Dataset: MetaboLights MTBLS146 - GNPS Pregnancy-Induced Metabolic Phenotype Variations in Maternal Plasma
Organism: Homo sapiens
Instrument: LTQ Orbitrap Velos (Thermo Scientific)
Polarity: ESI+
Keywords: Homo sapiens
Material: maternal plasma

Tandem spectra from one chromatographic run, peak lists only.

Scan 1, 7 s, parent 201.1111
• 101.136 — 5
• 111.055 — 28
• 129.067 — 100
• 147.053 — 8
• 169.012 — 17
• 173.017 — 5
• 183.109 — 90

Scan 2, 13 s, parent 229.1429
• 111.112 — 7
• 129.100 — 37
• 141.121 — 5
• 147.092 — 46
• 193.153 — 10
• 197.171 — 4
• 211.169 — 100

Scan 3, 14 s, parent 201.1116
• 101.137 — 4
• 111.131 — 33
• 129.061 — 100
• 147.108 — 7
• 155.057 — 3
• 165.204 — 3
• 169.050 — 20
• 173.064 — 4
• 183.103 — 98

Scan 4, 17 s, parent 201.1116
• 101.091 — 5
• 111.090 — 27
• 129.109 — 100
• 147.153 — 7
• 168.999 — 19
• 173.025 — 5
• 183.064 — 96

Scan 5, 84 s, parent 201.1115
• 101.113 — 5
• 111.085 — 31
• 129.026 — 96
• 147.052 — 6
• 154.971 — 3
• 165.165 — 3
• 168.974 — 14
• 173.164 — 4
• 183.084 — 100

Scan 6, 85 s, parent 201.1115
• 101.103 — 4
• 111.089 — 28
• 129.046 — 100
• 147.067 — 6
• 155.050 — 3
• 168.997 — 15
• 173.089 — 3
• 183.062 — 92

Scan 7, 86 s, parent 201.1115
• 101.100 — 4
• 111.118 — 27
• 129.065 — 94
• 147.052 — 5
• 155.001 — 5
• 169.024 — 14
• 173.045 — 4
• 183.094 — 100

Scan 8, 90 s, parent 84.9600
• 55.041 — 23
• 59.017 — 22
• 66.965 — 100
• 70.986 — 69

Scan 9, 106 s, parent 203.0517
• 80.960 — 14
• 83.024 — 21
• 113.133 — 6
• 116.096 — 3
• 134.999 — 6
• 143.003 — 100
• 159.123 — 6
• 185.132 — 15

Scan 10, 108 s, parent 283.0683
• 140.966 — 5
• 152.954 — 40
• 165.031 — 5
• 214.879 — 32
• 217.106 — 15
• 219.073 — 13
• 222.950 — 10
• 224.963 — 15
• 239.050 — 100
• 240.151 — 7
• 244.887 — 14
• 246.933 — 13

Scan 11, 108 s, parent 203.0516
• 81.030 — 8
• 143.030 — 100
• 144.005 — 4
• 150.077 — 4
• 159.036 — 4
• 185.100 — 16

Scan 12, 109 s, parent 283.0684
• 140.987 — 7
• 152.905 — 48
• 157.084 — 4
• 165.042 — 6
• 214.834 — 25
• 217.144 — 13
• 219.237 — 10
• 222.918 — 10
• 224.856 — 16
• 239.084 — 100
• 240.014 — 6
• 244.937 — 8
• 246.932 — 10

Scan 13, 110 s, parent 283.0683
• 141.102 — 3
• 152.981 — 43
• 157.198 — 5
• 165.040 — 4
• 214.862 — 14
• 217.142 — 17
• 219.163 — 15
• 223.051 — 6
• 224.872 — 9
• 239.109 — 100
• 240.172 — 5
• 244.876 — 7
• 246.939 — 13
• 253.269 — 4

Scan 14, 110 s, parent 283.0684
• 141.050 — 4
• 152.952 — 33
• 165.042 — 3
• 214.869 — 9
• 217.226 — 11
• 219.251 — 8
• 223.033 — 5
• 225.009 — 10
• 239.089 — 100
• 240.156 — 5
• 245.052 — 6
• 247.102 — 7
• 265.280 — 4

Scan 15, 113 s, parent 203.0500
• 83.112 — 12
• 113.076 — 4
• 116.143 — 60
• 120.035 — 7
• 132.104 — 11
• 143.140 — 100
• 146.098 — 4
• 158.041 — 15
• 167.075 — 4
• 172.091 — 4
• 185.065 — 65

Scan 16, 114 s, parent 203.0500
• 113.088 — 7
• 115.150 — 17
• 116.101 — 100
• 143.055 — 70
• 158.118 — 69
• 172.173 — 80
• 185.120 — 15
• 186.175 — 18

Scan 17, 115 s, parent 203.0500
• 115.121 — 29
• 116.107 — 71
• 133.113 — 40
• 142.917 — 22
• 158.154 — 86
• 159.107 — 3
• 172.122 — 100
• 185.113 — 11
• 186.178 — 4

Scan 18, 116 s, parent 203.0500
• 70.104 — 7
• 100.099 — 21
• 115.090 — 19
• 116.153 — 46
• 126.104 — 5
• 142.952 — 14
• 158.080 — 58
• 159.013 — 4
• 172.084 — 100
• 185.107 — 14
• 186.111 — 7

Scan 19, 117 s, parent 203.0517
• 100.080 — 41
• 115.144 — 21
• 116.102 — 47
• 133.174 — 26
• 143.091 — 33
• 158.152 — 56
• 172.105 — 100
• 185.176 — 61
• 186.206 — 11

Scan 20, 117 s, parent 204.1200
• 60.087 — 14
• 85.058 — 100
• 144.121 — 6
• 145.017 — 82

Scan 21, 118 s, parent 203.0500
• 88.098 — 27
• 100.092 — 67
• 113.143 — 8
• 126.139 — 35
• 133.097 — 31
• 143.080 — 44
• 144.168 — 4
• 146.158 — 5
• 158.208 — 48
• 172.132 — 100
• 173.115 — 4
• 175.161 — 7
• 185.178 — 76
• 186.081 — 25

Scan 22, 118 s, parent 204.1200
• 60.125 — 14
• 85.036 — 100
• 144.130 — 6
• 145.032 — 83

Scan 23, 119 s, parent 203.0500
• 70.094 — 13
• 113.106 — 6
• 115.141 — 25
• 116.075 — 43
• 125.163 — 28
• 126.095 — 34
• 133.134 — 38
• 142.146 — 6
• 143.067 — 100
• 147.132 — 6
• 172.171 — 82
• 172.838 — 6
• 185.155 — 76
• 186.177 — 28

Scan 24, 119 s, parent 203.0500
• 83.064 — 10
• 96.991 — 5
• 113.103 — 6
• 114.981 — 16
• 121.158 — 5
• 125.104 — 27
• 126.128 — 13
• 133.155 — 44
• 143.017 — 94
• 158.148 — 69
• 172.027 — 100
• 175.149 — 4
• 185.168 — 74
• 186.175 — 20

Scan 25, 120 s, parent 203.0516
• 111.082 — 6
• 116.132 — 42
• 125.134 — 35
• 126.141 — 17
• 130.158 — 5
• 133.178 — 41
• 143.094 — 100
• 147.169 — 6
• 159.088 — 6
• 172.176 — 88
• 173.196 — 8
• 175.143 — 10
• 185.172 — 69
• 186.197 — 5

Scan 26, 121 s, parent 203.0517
• 70.084 — 4
• 81.028 — 4
• 83.081 — 18
• 88.032 — 30
• 100.123 — 42
• 113.102 — 10
• 116.095 — 31
• 143.031 — 100
• 157.183 — 5
• 160.191 — 6
• 172.194 — 67
• 175.118 — 6
• 185.154 — 58
• 186.237 — 11

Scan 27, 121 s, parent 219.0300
• 82.920 — 100
• 91.043 — 25
• 98.893 — 10
• 150.980 — 22
• 158.995 — 58
• 160.097 — 6
• 160.972 — 5
• 173.055 — 4
• 177.130 — 13
• 188.177 — 4
• 188.995 — 9
• 201.121 — 11
• 202.173 — 7
• 203.151 — 10

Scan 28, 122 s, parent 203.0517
• 90.084 — 3
• 113.148 — 4
• 114.142 — 4
• 126.154 — 19
• 133.073 — 31
• 135.091 — 5
• 143.017 — 100
• 145.028 — 7
• 158.044 — 56
• 167.199 — 4
• 172.194 — 75
• 175.008 — 7
• 185.128 — 61
• 186.144 — 15

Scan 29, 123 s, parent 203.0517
• 88.107 — 18
• 105.124 — 4
• 113.043 — 4
• 115.146 — 8
• 116.140 — 31
• 133.166 — 24
• 143.123 — 93
• 149.993 — 6
• 158.169 — 56
• 171.078 — 3
• 172.188 — 83
• 175.140 — 4
• 185.170 — 100
• 186.176 — 4

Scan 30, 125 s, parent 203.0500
• 69.972 — 5
• 100.138 — 46
• 105.108 — 5
• 113.061 — 5
• 115.109 — 28
• 116.151 — 58
• 125.070 — 18
• 126.146 — 25
• 133.115 — 28
• 143.145 — 100
• 159.872 — 12
• 172.179 — 74
• 185.098 — 73
• 186.125 — 6

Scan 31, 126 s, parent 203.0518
• 113.039 — 4
• 129.094 — 5
• 133.154 — 37
• 143.055 — 100
• 158.087 — 42
• 159.131 — 7
• 160.092 — 10
• 171.037 — 4
• 172.152 — 52
• 175.123 — 12
• 185.027 — 90
• 186.149 — 24

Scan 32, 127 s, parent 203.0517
• 71.080 — 5
• 83.003 — 10
• 113.121 — 9
• 115.151 — 13
• 133.122 — 39
• 143.121 — 100
• 146.062 — 5
• 152.877 — 4
• 160.080 — 26
• 160.996 — 6
• 172.200 — 67
• 175.122 — 12
• 185.228 — 72
• 186.131 — 11

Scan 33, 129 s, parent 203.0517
• 83.035 — 9
• 99.050 — 3
• 113.094 — 6
• 114.151 — 5
• 125.141 — 52
• 131.172 — 10
• 143.083 — 82
• 144.143 — 6
• 149.985 — 15
• 158.044 — 74
• 164.948 — 7
• 172.190 — 100
• 174.982 — 8
• 185.187 — 85

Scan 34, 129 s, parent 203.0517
• 113.087 — 9
• 115.073 — 24
• 116.129 — 48
• 125.145 — 30
• 140.079 — 4
• 143.060 — 100
• 157.128 — 5
• 158.203 — 55
• 159.161 — 3
• 172.135 — 74
• 185.096 — 80
• 194.011 — 10

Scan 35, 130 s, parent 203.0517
• 72.080 — 3
• 83.004 — 7
• 113.121 — 12
• 114.125 — 4
• 126.170 — 10
• 129.122 — 4
• 132.134 — 4
• 133.145 — 36
• 142.068 — 4
• 143.047 — 80
• 158.169 — 100
• 171.118 — 4
• 172.071 — 67
• 185.033 — 67

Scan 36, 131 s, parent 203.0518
• 83.078 — 15
• 116.066 — 58
• 133.123 — 93
• 143.002 — 100
• 158.155 — 93
• 159.041 — 6
• 160.031 — 5
• 171.075 — 5
• 172.078 — 56
• 175.161 — 35
• 184.998 — 87
• 186.203 — 16
• 188.166 — 5

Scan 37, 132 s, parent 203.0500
• 83.012 — 9
• 113.107 — 4
• 116.126 — 100
• 126.117 — 57
• 143.187 — 55
• 150.122 — 14
• 153.920 — 8
• 158.116 — 55
• 159.190 — 17
• 160.060 — 6
• 172.093 — 87
• 173.146 — 5
• 185.133 — 76
• 186.094 — 11

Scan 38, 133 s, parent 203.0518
• 100.130 — 44
• 125.167 — 22
• 126.137 — 51
• 130.130 — 5
• 143.046 — 75
• 150.078 — 13
• 158.171 — 70
• 158.928 — 8
• 175.156 — 10
• 185.125 — 100
• 186.104 — 19

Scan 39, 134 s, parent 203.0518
• 114.136 — 8
• 115.147 — 10
• 126.056 — 20
• 130.151 — 4
• 140.164 — 4
• 143.162 — 57
• 146.111 — 3
• 158.102 — 100
• 158.921 — 7
• 172.150 — 76
• 175.008 — 10
• 185.007 — 72
• 186.109 — 16
• 187.991 — 3

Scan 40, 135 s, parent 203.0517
• 88.110 — 28
• 100.089 — 67
• 115.067 — 13
• 125.144 — 32
• 126.157 — 25
• 143.066 — 99
• 146.030 — 8
• 158.162 — 39
• 160.065 — 11
• 167.189 — 12
• 172.109 — 78
• 175.153 — 14
• 185.119 — 100
• 186.109 — 11

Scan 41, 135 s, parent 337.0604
• 132.040 — 8
• 138.064 — 7
• 175.062 — 24
• 178.052 — 4
• 203.067 — 100
• 204.005 — 69
• 217.087 — 61
• 221.126 — 11
• 233.081 — 21
• 247.109 — 85
• 275.117 — 6
• 279.115 — 57
• 291.090 — 11
• 293.156 — 12

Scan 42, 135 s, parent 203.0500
• 72.040 — 7
• 113.085 — 10
• 116.092 — 44
• 125.139 — 27
• 126.162 — 35
• 133.139 — 23
• 142.968 — 100
• 158.178 — 88
• 159.143 — 9
• 172.188 — 82
• 172.954 — 8
• 175.060 — 11
• 185.105 — 92
• 186.206 — 22

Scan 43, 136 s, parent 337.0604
• 132.070 — 8
• 138.104 — 8
• 146.085 — 4
• 175.083 — 24
• 203.112 — 100
• 204.041 — 72
• 217.098 — 63
• 221.088 — 11
• 233.102 — 21
• 247.134 — 86
• 275.143 — 7
• 279.141 — 62
• 291.127 — 8
• 293.161 — 12

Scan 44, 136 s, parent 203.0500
• 100.139 — 99
• 107.091 — 6
• 115.132 — 16
• 116.144 — 58
• 143.123 — 88
• 158.069 — 72
• 159.129 — 19
• 160.146 — 15
• 161.157 — 9
• 162.169 — 11
• 167.092 — 10
• 172.135 — 80
• 175.018 — 13
• 185.095 — 100

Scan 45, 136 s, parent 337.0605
• 132.038 — 8
• 138.079 — 6
• 146.008 — 5
• 175.065 — 25
• 203.081 — 100
• 204.010 — 71
• 217.034 — 63
• 221.089 — 12
• 233.083 — 19
• 247.124 — 88
• 275.103 — 8
• 279.104 — 62
• 291.052 — 11
• 293.107 — 12

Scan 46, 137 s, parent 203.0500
• 72.107 — 7
• 114.058 — 8
• 116.119 — 85
• 118.089 — 9
• 126.139 — 20
• 129.986 — 7
• 143.065 — 72
• 158.080 — 95
• 159.187 — 33
• 160.141 — 9
• 172.082 — 83
• 175.077 — 24
• 185.142 — 100
• 186.158 — 12

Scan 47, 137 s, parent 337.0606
• 132.052 — 8
• 138.092 — 7
• 175.076 — 24
• 178.072 — 5
• 203.112 — 100
• 204.038 — 67
• 217.096 — 58
• 221.111 — 12
• 233.124 — 19
• 247.129 — 85
• 275.191 — 6
• 279.151 — 63
• 291.112 — 10
• 293.188 — 11

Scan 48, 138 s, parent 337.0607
• 132.039 — 8
• 138.119 — 10
• 146.061 — 5
• 175.071 — 24
• 203.103 — 100
• 204.023 — 74
• 217.053 — 68
• 221.068 — 13
• 233.105 — 20
• 247.117 — 90
• 275.123 — 7
• 279.115 — 60
• 291.105 — 10
• 293.153 — 10

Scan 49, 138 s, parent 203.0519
• 100.116 — 81
• 115.143 — 14
• 116.157 — 22
• 132.105 — 8
• 133.082 — 20
• 143.145 — 36
• 149.942 — 11
• 158.149 — 62
• 159.105 — 14
• 160.059 — 8
• 161.105 — 6
• 172.206 — 36
• 175.174 — 29
• 185.071 — 100

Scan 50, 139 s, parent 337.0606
• 132.081 — 7
• 138.113 — 7
• 175.096 — 23
• 178.022 — 5
• 203.114 — 100
• 204.037 — 70
• 217.088 — 61
• 221.099 — 12
• 233.098 — 20
• 247.140 — 88
• 275.236 — 7
• 279.146 — 60
• 291.143 — 10
• 293.188 — 11

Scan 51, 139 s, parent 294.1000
• 132.085 — 18
• 133.061 — 11
• 160.051 — 100
• 161.037 — 82
• 247.138 — 6
• 248.125 — 13

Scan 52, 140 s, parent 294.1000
• 132.128 — 17
• 133.100 — 7
• 160.093 — 100
• 161.065 — 59
• 247.169 — 7
• 248.136 — 9

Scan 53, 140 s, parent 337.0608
• 132.062 — 9
• 138.082 — 7
• 146.062 — 6
• 175.066 — 25
• 203.059 — 100
• 204.007 — 76
• 217.052 — 70
• 221.056 — 13
• 233.075 — 20
• 247.113 — 94
• 275.127 — 8
• 279.094 — 61
• 291.062 — 10
• 293.101 — 13

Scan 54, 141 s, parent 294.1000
• 132.093 — 19
• 133.077 — 9
• 160.075 — 100
• 161.065 — 70
• 247.152 — 6
• 248.123 — 10

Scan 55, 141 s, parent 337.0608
• 132.043 — 8
• 138.076 — 8
• 146.021 — 4
• 175.065 — 26
• 203.075 — 100
• 204.008 — 76
• 217.054 — 65
• 221.085 — 11
• 233.082 — 23
• 247.092 — 95
• 275.090 — 7
• 279.103 — 62
• 291.059 — 11
• 293.129 — 13

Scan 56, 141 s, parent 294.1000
• 132.062 — 18
• 133.083 — 12
• 160.068 — 100
• 161.057 — 81
• 247.150 — 5
• 248.121 — 13

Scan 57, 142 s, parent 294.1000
• 132.077 — 18
• 133.090 — 9
• 160.058 — 100
• 161.067 — 73
• 247.128 — 6
• 248.145 — 11

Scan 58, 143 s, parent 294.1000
• 132.099 — 17
• 133.098 — 9
• 160.083 — 100
• 161.046 — 71
• 247.134 — 6
• 248.148 — 11

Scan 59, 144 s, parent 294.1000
• 132.096 — 18
• 133.077 — 8
• 160.058 — 100
• 161.060 — 57
• 247.118 — 7
• 248.120 — 7

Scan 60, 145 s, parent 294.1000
• 132.080 — 20
• 133.072 — 11
• 160.051 — 100
• 161.047 — 82
• 247.144 — 7
• 248.124 — 13

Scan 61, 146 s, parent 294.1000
• 132.121 — 15
• 133.119 — 9
• 160.121 — 100
• 161.074 — 60
• 247.153 — 7
• 248.154 — 9

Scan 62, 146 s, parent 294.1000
• 132.089 — 17
• 133.078 — 6
• 160.033 — 100
• 161.045 — 52
• 247.097 — 7
• 248.097 — 6

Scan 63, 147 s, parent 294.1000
• 132.086 — 19
• 133.080 — 9
• 160.057 — 100
• 161.054 — 70
• 247.137 — 7
• 248.127 — 11

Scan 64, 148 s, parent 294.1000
• 132.104 — 19
• 133.118 — 10
• 160.124 — 100
• 161.071 — 79
• 247.195 — 6
• 248.171 — 13

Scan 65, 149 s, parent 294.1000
• 132.084 — 17
• 133.069 — 7
• 160.056 — 100
• 161.049 — 61
• 247.125 — 8
• 248.129 — 9

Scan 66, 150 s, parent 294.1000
• 132.100 — 19
• 133.100 — 8
• 160.097 — 100
• 161.070 — 59
• 247.145 — 8
• 248.143 — 8

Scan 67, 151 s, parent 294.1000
• 132.081 — 16
• 133.085 — 10
• 160.059 — 100
• 161.046 — 67
• 247.113 — 6
• 248.087 — 11

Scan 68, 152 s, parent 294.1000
• 132.100 — 20
• 133.111 — 10
• 160.072 — 100
• 161.054 — 81
• 247.139 — 7
• 248.149 — 13

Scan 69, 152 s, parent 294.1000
• 132.107 — 18
• 133.080 — 8
• 160.078 — 100
• 161.052 — 61
• 247.147 — 7
• 248.113 — 10

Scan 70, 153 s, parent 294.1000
• 132.081 — 18
• 133.088 — 11
• 160.040 — 100
• 161.051 — 78
• 247.159 — 5
• 248.127 — 11

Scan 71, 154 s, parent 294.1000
• 132.101 — 18
• 133.078 — 9
• 160.057 — 100
• 161.070 — 80
• 247.142 — 6
• 248.143 — 10

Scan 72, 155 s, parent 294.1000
• 132.098 — 20
• 133.084 — 12
• 160.080 — 100
• 161.056 — 92
• 247.137 — 5
• 248.101 — 13

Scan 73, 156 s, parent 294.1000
• 132.097 — 18
• 133.099 — 10
• 160.127 — 100
• 161.073 — 78
• 247.125 — 7
• 248.141 — 11

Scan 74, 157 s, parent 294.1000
• 132.086 — 17
• 133.089 — 9
• 160.050 — 100
• 161.041 — 61
• 247.121 — 8
• 248.135 — 9

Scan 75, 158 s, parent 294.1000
• 132.119 — 18
• 133.105 — 10
• 160.074 — 100
• 161.056 — 78
• 247.137 — 6
• 248.120 — 11

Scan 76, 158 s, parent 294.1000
• 132.099 — 18
• 133.099 — 8
• 160.099 — 100
• 161.085 — 60
• 247.177 — 7
• 248.164 — 8

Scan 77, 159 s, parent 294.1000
• 132.133 — 19
• 133.107 — 9
• 160.107 — 100
• 161.090 — 75
• 247.153 — 7
• 248.137 — 11

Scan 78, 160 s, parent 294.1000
• 132.075 — 17
• 133.077 — 8
• 160.077 — 100
• 161.049 — 69
• 247.115 — 8
• 248.109 — 9

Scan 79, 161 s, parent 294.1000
• 132.096 — 17
• 133.147 — 7
• 160.053 — 100
• 161.097 — 56
• 247.167 — 6
• 248.138 — 8

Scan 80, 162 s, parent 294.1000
• 132.141 — 18
• 133.108 — 9
• 160.073 — 100
• 161.092 — 76
• 247.162 — 6
• 248.149 — 11

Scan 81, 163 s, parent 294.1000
• 132.105 — 19
• 133.082 — 9
• 160.088 — 100
• 161.068 — 72
• 247.159 — 6
• 248.136 — 12

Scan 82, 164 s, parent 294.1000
• 132.094 — 19
• 133.091 — 7
• 160.101 — 100
• 161.089 — 56
• 247.158 — 8
• 248.184 — 8

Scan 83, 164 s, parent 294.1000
• 132.058 — 18
• 133.085 — 10
• 160.043 — 100
• 161.030 — 75
• 247.145 — 5
• 248.092 — 12

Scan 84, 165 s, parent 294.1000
• 132.114 — 18
• 133.120 — 11
• 160.092 — 100
• 161.091 — 82
• 247.164 — 6
• 248.175 — 12

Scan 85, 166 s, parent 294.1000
• 132.074 — 17
• 133.081 — 9
• 160.051 — 100
• 161.040 — 69
• 247.141 — 7
• 248.105 — 10

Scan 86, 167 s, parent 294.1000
• 132.096 — 17
• 133.097 — 8
• 160.072 — 100
• 161.035 — 58
• 247.097 — 8
• 248.130 — 10

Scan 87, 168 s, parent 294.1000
• 132.117 — 19
• 133.108 — 10
• 160.057 — 100
• 161.068 — 78
• 247.141 — 6
• 248.121 — 10

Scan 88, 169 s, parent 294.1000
• 132.078 — 19
• 133.079 — 10
• 160.068 — 100
• 161.048 — 71
• 247.092 — 8
• 248.081 — 10

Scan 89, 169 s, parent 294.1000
• 132.070 — 19
• 133.066 — 11
• 160.082 — 100
• 161.039 — 76
• 247.128 — 7
• 248.111 — 11

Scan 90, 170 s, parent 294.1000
• 132.092 — 20
• 133.101 — 10
• 160.049 — 100
• 161.052 — 80
• 247.095 — 7
• 248.134 — 12

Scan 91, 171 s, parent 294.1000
• 132.086 — 17
• 133.064 — 9
• 160.048 — 100
• 161.070 — 64
• 247.119 — 8
• 248.128 — 10
